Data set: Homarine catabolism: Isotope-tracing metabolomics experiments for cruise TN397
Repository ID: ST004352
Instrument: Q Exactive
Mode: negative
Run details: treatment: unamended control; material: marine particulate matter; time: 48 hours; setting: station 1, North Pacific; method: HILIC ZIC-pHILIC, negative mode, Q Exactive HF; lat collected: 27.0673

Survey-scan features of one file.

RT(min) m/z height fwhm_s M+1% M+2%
4.98 100.0029 7.2e4 17 - -
4.98 129.0548 6.6e4 13 - -
4.98 149.0542 4.7e4 11 - -
4.98 237.0891 3.8e4 6 - -
4.99 151.0393 4.2e4 15 - -
5.01 211.9119 6.2e4 7 - -
5.02 88.9870 6.4e4 11 - -
5.02 132.0388 3.9e4 6 - -
5.04 137.0711 4.1e4 16 - -
5.04 221.1548 3.7e4 9 - -
5.05 194.9056 8.0e4 32 - -
5.08 114.9352 9.8e4 29 - -
5.08 61.0271 9.4e4 9 - -
5.10 228.0700 5.0e4 8 - -
5.10 249.0982 4.0e4 7 - -
5.11 61.0431 5.0e4 6 - -
5.13 100.0029 5.6e4 9 - -
5.13 151.0506 4.6e4 12 - -
5.16 139.0616 4.6e4 9 - -
5.17 164.0711 1.8e5 19 - -
5.17 95.9750 8.0e4 61 - -
5.17 139.9373 7.8e4 48 - -
5.17 201.0891 7.0e4 25 - -
5.17 137.0541 6.6e4 17 - -
5.21 283.6376 4.5e4 6 - -
5.22 239.1401 6.6e4 21 - -
5.24 172.1213 5.8e4 9 - -
5.24 77.9685 4.9e4 11 - -
5.24 193.0727 3.7e4 7 - -
5.25 151.0392 6.1e4 30 - -
5.25 78.9657 6.1e4 12 - -
5.27 154.0614 3.8e4 5 - -
5.28 93.9998 6.3e4 13 - -
5.28 110.0713 6.1e4 13 - -
5.28 134.8937 5.9e4 20 - -
5.30 191.0573 5.8e4 14 - -
5.30 172.0704 4.2e4 8 - -
5.33 74.9896 1.0e5 13 - -
5.36 213.0891 1.0e5 12 - -
5.36 103.0390 4.4e4 15 - -
5.37 93.0083 3.9e5 22 - -
5.37 76.0029 1.6e5 16 - -
5.37 66.0166 8.1e4 9 - -
5.37 116.0343 6.3e4 26 - -
5.37 137.0711 5.6e4 15 - -
5.39 131.0606 4.2e4 5 - -
5.40 129.0548 6.0e4 16 - -
5.40 158.0545 4.3e4 8 - -
5.42 79.9562 1.3e5 45 - -
5.43 65.9974 3.7e5 16 - -
5.43 117.0197 1.3e5 15 - -
5.43 138.0300 1.3e5 11 - -
5.43 80.0243 9.8e4 25 - -
5.43 189.0890 6.7e4 6 - -
5.43 97.0032 6.3e4 15 - -
5.43 149.0542 5.9e4 11 - -
5.43 200.0574 5.6e4 27 - -
5.43 96.0192 5.3e4 10 - -
5.45 73.0158 2.9e5 21 - -
5.45 69.0082 2.8e5 21 - -
5.45 98.9657 1.8e5 45 - -
5.45 104.0244 1.7e5 15 - -
5.45 96.0444 7.5e4 19 - -
5.45 85.0032 4.4e4 13 - -
5.48 137.0348 1.7e5 11 - -
5.48 191.0934 1.2e5 7 - -
5.48 201.0779 1.2e5 6 - -
5.48 143.0355 1.1e5 9 - -
5.48 125.0711 8.5e4 11 - -
5.48 134.0545 6.7e4 10 - -
5.48 218.1046 6.4e4 8 - -
5.48 228.0889 6.3e4 31 - -
5.48 201.0890 6.1e4 21 - -
5.48 243.0998 5.9e4 4 - -
5.48 112.0587 5.9e4 14 - -
5.48 164.0572 4.6e4 6 - -
5.49 135.0667 4.6e5 6 - -
5.49 61.0174 3.9e5 9 - -
5.49 61.1152 2.3e5 48 - -
5.49 84.0192 2.3e5 12 - -
5.49 161.0462 2.2e5 11 - -
5.49 202.0732 2.2e5 6 - -
5.49 119.0241 2.0e5 6 - -
5.49 108.0386 1.8e5 17 - -
5.49 225.0894 1.7e5 7 - -
5.49 216.0890 1.6e5 6 - -
5.49 133.0399 1.6e5 30 - -
5.49 190.0730 1.6e5 17 - -
5.49 179.0569 1.5e5 8 - -
5.49 112.0506 1.4e5 6 - -
5.49 164.0459 1.3e5 6 - -
5.49 178.0615 1.2e5 3 - -
5.49 126.0299 1.2e5 9 - -
5.49 126.0664 1.2e5 7 - -
5.49 68.0243 1.1e5 39 - -
5.49 196.0625 1.0e5 19 - -
5.49 123.0303 1.0e5 10 - -
5.49 132.0387 9.9e4 6 - -
5.49 119.0479 9.6e4 7 - -
5.49 205.0726 9.1e4 5 - -
5.49 176.0574 9.1e4 7 - -
5.49 108.0323 8.9e4 9 - -
5.49 87.0189 8.0e4 63 - -
5.49 230.1048 7.6e4 33 - -
5.49 139.0616 7.3e4 12 - -
5.49 152.0822 6.1e4 12 - -
5.49 93.0196 6.0e4 12 - -
5.49 99.0553 5.9e4 36 - -
5.49 237.0896 5.9e4 9 - -
5.49 109.9410 5.9e4 20 - -
5.49 215.1048 5.7e4 9 - -
5.49 227.1050 5.6e4 15 - -
5.49 147.0557 5.6e4 19 - -
5.49 82.0481 4.9e4 10 - -
5.51 83.0433 5.9e4 16 - -
5.52 293.1764 1.0e5 25 - -
5.52 117.9277 5.8e4 9 - -
5.54 96.0193 3.9e4 6 - -
5.57 171.1384 9.0e4 39 - -
5.57 473.2838 4.7e4 13 - -
5.58 213.0893 1.2e5 15 - -
5.58 114.9352 8.5e4 11 - -
5.58 176.0824 7.6e4 28 - -
5.58 103.0291 5.2e4 9 - -
5.60 61.0174 4.6e5 8 - -
5.60 213.0737 1.3e5 10 - -
5.60 117.0910 7.7e4 37 - -
5.60 82.9598 5.6e4 37 - -
5.61 128.0344 6.0e4 43 - -
5.63 77.9685 5.5e4 5 - -
5.63 124.0393 4.0e4 6 - -
5.65 268.9464 7.0e4 5 - -
5.65 311.1691 4.7e4 19 - -
5.69 94.0036 1.1e5 6 - -
5.69 80.0243 1.1e5 6 - -
5.69 179.0570 1.0e5 25 - -
5.69 189.0890 8.3e4 15 - -
5.69 134.0589 8.2e4 53 - -
5.69 215.1046 7.0e4 14 - -
5.69 176.0936 5.7e4 10 - -
5.69 172.0702 4.8e4 14 - -
5.72 61.0364 1.1e5 15 - -
5.72 114.9352 1.1e5 31 - -
5.72 100.0030 6.5e4 67 - -
5.72 80.9157 4.9e4 19 - -
5.74 61.0015 3.2e5 9 - -
5.74 223.0738 5.9e4 11 - -
5.74 108.0445 5.7e4 13 - -
5.74 110.0713 5.2e4 18 - -
5.74 149.0543 5.1e4 6 - -
5.74 107.0604 4.8e4 10 - -
5.74 239.1131 4.6e4 27 - -
5.75 213.0891 1.3e5 22 - -
5.75 199.1701 6.1e4 46 - -
5.75 187.0982 4.9e4 12 - -
5.75 151.0699 4.7e4 8 - -
5.75 95.9831 4.6e4 7 - -
5.75 131.0606 4.6e4 8 - -
5.75 153.0662 4.2e4 6 - -
5.77 61.0175 4.2e5 5 - -
5.77 116.0244 3.0e5 35 - -
5.77 89.0134 2.9e5 43 - -
5.77 142.0402 1.4e5 15 - -
5.77 169.0513 9.9e4 29 - -
5.77 119.0354 9.7e4 27 - -
5.77 96.0444 6.5e4 5 - -
5.77 205.0728 6.3e4 6 - -
5.77 218.1048 5.7e4 13 - -
5.77 119.0479 4.9e4 7 - -
5.77 114.0551 4.8e4 10 - -
5.77 124.0590 4.7e4 12 - -
5.77 182.0466 4.7e4 8 - -
5.77 141.0198 4.2e4 9 - -
5.78 116.9334 7.0e4 7 - -
5.78 134.0545 6.4e4 22 - -
5.78 112.0142 6.1e4 18 - -
5.78 143.0704 4.4e4 8 - -
5.78 152.0823 4.0e4 12 - -
5.78 241.0844 4.0e4 9 - -
5.81 237.0893 6.6e4 12 - -
5.81 170.0467 6.1e4 13 - -
5.84 221.1546 7.0e4 13 - -
5.86 129.0548 5.1e4 9 - -
5.89 137.9397 3.2e5 246 - -
5.89 205.1595 1.5e5 43 - -
5.89 61.0094 5.5e4 8 - -
5.89 129.0297 4.6e4 10 - -
5.89 124.0387 4.4e4 14 - -
5.90 203.0934 1.0e5 26 - -
5.90 93.0277 9.0e4 18 - -
5.90 154.0615 7.9e4 23 - -
5.90 193.0727 6.4e4 26 - -
5.92 112.0506 2.0e5 4 - -
5.92 194.9056 8.2e4 55 - -
5.92 126.0663 8.1e4 11 - -
5.92 164.0571 7.3e4 9 - -
5.92 148.0702 5.6e4 11 - -
5.92 229.0844 5.0e4 15 - -
5.92 134.8937 4.7e4 11 - -
5.92 116.0343 4.4e4 9 - -
5.95 93.0196 1.2e5 9 - -
5.95 147.0557 8.3e4 6 - -
5.95 139.0616 7.6e4 13 - -
5.95 149.0542 6.7e4 11 - -
5.95 158.0352 6.5e4 12 - -
5.95 108.0323 5.7e4 6 - -
5.95 182.0468 4.9e4 11 - -
5.95 224.0941 4.8e4 13 - -
5.96 214.0800 1.2e5 15 - -
5.96 151.0505 6.5e4 33 - -
5.98 152.0380 1.2e5 16 - -
5.98 230.1049 7.2e4 11 - -
5.98 199.0621 4.5e4 5 - -
5.99 148.0621 2.2e5 15 - -
5.99 166.0617 1.1e5 30 - -
5.99 187.0733 1.0e5 16 - -
5.99 110.0713 9.7e4 7 - -
5.99 191.0570 7.4e4 10 - -
5.99 218.1046 6.7e4 8 - -
5.99 61.0054 6.7e4 26 - -
5.99 152.0822 6.4e4 7 - -
5.99 132.0194 5.5e4 10 - -
5.99 199.1701 5.4e4 30 - -
5.99 189.0890 5.2e4 15 - -
6.01 90.0267 1.4e5 23 - -
6.01 61.0431 6.2e4 7 - -
6.01 139.9372 5.2e4 15 - -
6.03 172.0703 6.4e4 13 - -
6.03 109.9410 4.9e4 6 - -
6.03 108.0445 4.9e4 17 - -
6.04 216.9094 3.7e4 5 - -
6.06 214.0804 8.6e4 8 - -
6.06 93.9718 5.2e4 7 - -
6.06 80.9157 4.7e4 6 - -
6.07 76.9869 3.4e5 5 - -
6.07 222.9698 5.3e4 15 - -
6.09 336.3276 5.5e4 19 - -
6.09 164.0652 4.0e4 8 - -
6.09 200.0575 3.7e4 5 - -
6.10 96.0193 5.5e4 21 - -
6.12 221.1546 6.8e4 13 - -
6.15 214.0808 9.2e4 13 - -
6.18 91.0389 2.2e5 20 - -
6.18 159.0305 6.4e4 39 - -
6.18 229.0845 5.8e4 9 - -
6.18 132.0195 5.0e4 10 - -
6.18 131.0605 4.9e4 6 - -
6.18 105.9823 4.7e4 4 - -
6.19 166.0617 9.7e4 5 - -
6.19 96.0444 6.2e4 20 - -
6.21 140.9855 9.0e4 29 - -
6.21 93.0196 8.1e4 6 - -
6.21 176.0573 7.8e4 38 - -
6.21 83.0433 6.2e4 14 - -
6.21 178.0618 6.2e4 10 - -
6.22 61.0270 1.2e5 16 - -
6.22 61.0075 5.9e4 10 - -
6.22 112.0142 5.8e4 49 - -
6.22 117.9277 5.2e4 27 - -
6.24 98.9657 1.7e5 11 - -
6.24 101.0346 8.3e4 36 - -
6.24 61.0368 7.4e4 13 - -
6.24 239.1400 7.4e4 53 - -
6.24 238.1278 6.7e4 120 - -
6.24 103.0291 4.2e4 14 - -
6.27 237.0892 4.7e4 6 - -
6.28 114.9349 6.8e4 7 - -
6.30 160.0622 3.0e5 4 - -
6.30 202.0732 2.5e5 5 - -
6.30 123.0667 2.3e5 29 - -
6.30 112.0397 2.2e5 5 - -
6.30 225.0892 1.9e5 5 - -
6.30 179.0569 1.9e5 5 - -
6.30 191.0934 1.6e5 5 - -
6.30 151.0617 1.6e5 5 - -
6.30 146.0464 1.3e5 8 - -
6.30 178.0729 1.1e5 10 - -
6.30 227.1050 9.5e4 28 - -
6.30 180.0773 9.3e4 5 - -
6.30 137.0542 8.5e4 11 - -
6.30 243.1000 7.6e4 15 - -
6.30 193.0727 7.4e4 6 - -
6.30 119.0354 7.0e4 9 - -
6.30 141.0660 5.8e4 6 - -
6.30 158.0352 5.2e4 5 - -
6.31 189.0890 6.8e4 10 - -
6.31 249.1780 5.2e4 5 - -
6.33 61.0174 4.7e5 12 - -
6.33 172.0067 3.4e5 16 - -
6.33 248.7663 7.4e4 6 - -
6.33 211.9122 6.9e4 15 - -
6.33 116.9334 4.8e4 9 - -
6.33 336.3280 4.5e4 14 - -
6.34 78.9657 5.0e4 17 - -
6.34 151.0392 4.6e4 22 - -
6.34 129.0297 4.0e4 11 - -
6.39 235.1213 9.9e4 46 - -
6.39 239.1129 4.0e4 14 - -
6.44 139.9372 5.1e4 12 - -
6.45 61.0270 8.3e4 7 - -
6.45 114.9352 7.3e4 26 - -
6.45 109.9409 5.2e4 24 - -
6.47 144.0559 4.6e5 7 - -
6.47 93.0083 4.5e5 19 - -
6.47 160.0622 4.5e5 4 - -
6.47 149.0460 4.5e5 4 - -
6.47 225.0893 4.2e5 5 - -
6.47 189.0777 4.1e5 4 - -
6.47 112.0398 4.0e5 4 - -
6.47 202.0731 3.9e5 4 - -
6.47 67.0289 3.8e5 19 - -
6.47 121.0397 3.4e5 9 - -
6.47 99.0189 3.4e5 37 - -
6.47 184.0623 3.3e5 4 - -
6.47 179.0569 3.3e5 5 - -
6.47 161.0459 3.1e5 9 - -
6.47 174.0779 3.0e5 5 - -
6.47 198.0782 2.9e5 7 - -
6.47 104.0243 2.9e5 5 - -
6.47 158.0465 2.9e5 4 - -
6.47 146.0351 2.9e5 4 - -
6.47 125.0346 2.9e5 5 - -
6.47 162.0778 2.8e5 8 - -
6.47 119.0241 2.8e5 5 - -
6.47 190.0730 2.8e5 4 - -
6.47 111.0190 2.7e5 29 - -
6.47 160.0509 2.6e5 6 - -
6.47 94.0400 2.5e5 4 - -
6.47 161.0826 2.5e5 13 - -
6.47 84.0192 2.5e5 8 - -
6.47 165.0775 2.4e5 8 - -
6.47 158.0716 2.4e5 5 - -
6.47 117.0198 2.3e5 4 - -
6.47 178.0616 2.3e5 5 - -
6.47 191.0934 2.2e5 4 - -
6.47 113.0346 2.1e5 24 - -
6.47 213.0890 2.1e5 8 - -
6.47 152.0458 2.1e5 9 - -
6.47 126.0663 2.1e5 4 - -
6.47 164.0823 2.1e5 5 - -
6.47 185.0827 2.1e5 5 - -
6.47 127.0503 2.1e5 5 - -
6.47 137.0347 2.1e5 9 - -
6.47 139.0504 2.0e5 4 - -
6.47 94.0036 2.0e5 6 - -
6.47 156.0559 2.0e5 4 - -
6.47 135.0303 2.0e5 5 - -
6.47 173.0463 2.0e5 6 - -
6.47 187.0620 2.0e5 22 - -
6.47 201.0779 2.0e5 4 - -
6.47 151.0617 2.0e5 6 - -
6.47 216.0890 1.9e5 4 - -
6.47 137.0460 1.9e5 4 - -
6.47 230.1046 1.8e5 5 - -
6.47 199.0734 1.8e5 7 - -
6.47 149.0825 1.7e5 8 - -
6.47 204.0888 1.7e5 4 - -
6.47 188.0936 1.7e5 4 - -
6.47 166.0616 1.7e5 20 - -
6.47 154.0613 1.6e5 4 - -
6.47 80.0243 1.6e5 5 - -
6.47 112.0506 1.6e5 4 - -
6.47 140.0457 1.6e5 6 - -
6.47 95.0603 1.6e5 11 - -
6.47 110.0713 1.6e5 5 - -
6.47 188.0573 1.6e5 4 - -
6.47 201.0891 1.6e5 7 - -
6.47 115.0503 1.5e5 4 - -
6.47 122.0714 1.5e5 4 - -
6.47 174.0667 1.5e5 5 - -
6.47 203.0933 1.5e5 4 - -
6.47 200.0573 1.5e5 6 - -
6.47 143.0354 1.5e5 7 - -
6.47 176.0824 1.4e5 6 - -
6.47 123.0190 1.4e5 5 - -
6.47 164.0459 1.4e5 8 - -
6.47 239.1056 1.4e5 5 - -
6.47 183.0671 1.4e5 20 - -
6.47 147.0304 1.4e5 4 - -
6.47 139.0616 1.4e5 6 - -
6.47 228.0889 1.4e5 5 - -
6.47 93.0196 1.4e5 5 - -
6.47 137.0710 1.3e5 5 - -
6.47 187.0733 1.3e5 7 - -
6.47 126.0300 1.3e5 7 - -
6.47 218.1046 1.3e5 7 - -
6.47 117.0448 1.3e5 4 - -
6.47 169.0513 1.3e5 5 - -
6.47 223.0735 1.3e5 6 - -
6.47 125.0711 1.2e5 4 - -
6.47 108.0322 1.2e5 7 - -
6.47 176.0936 1.2e5 7 - -
6.47 151.0505 1.2e5 6 - -
6.47 110.0237 1.2e5 11 - -
6.47 178.0729 1.2e5 5 - -
6.47 99.0553 1.2e5 5 - -
6.47 141.0660 1.2e5 6 - -
6.47 170.0467 1.1e5 10 - -
6.47 176.0574 1.1e5 10 - -
6.47 119.0479 1.1e5 9 - -
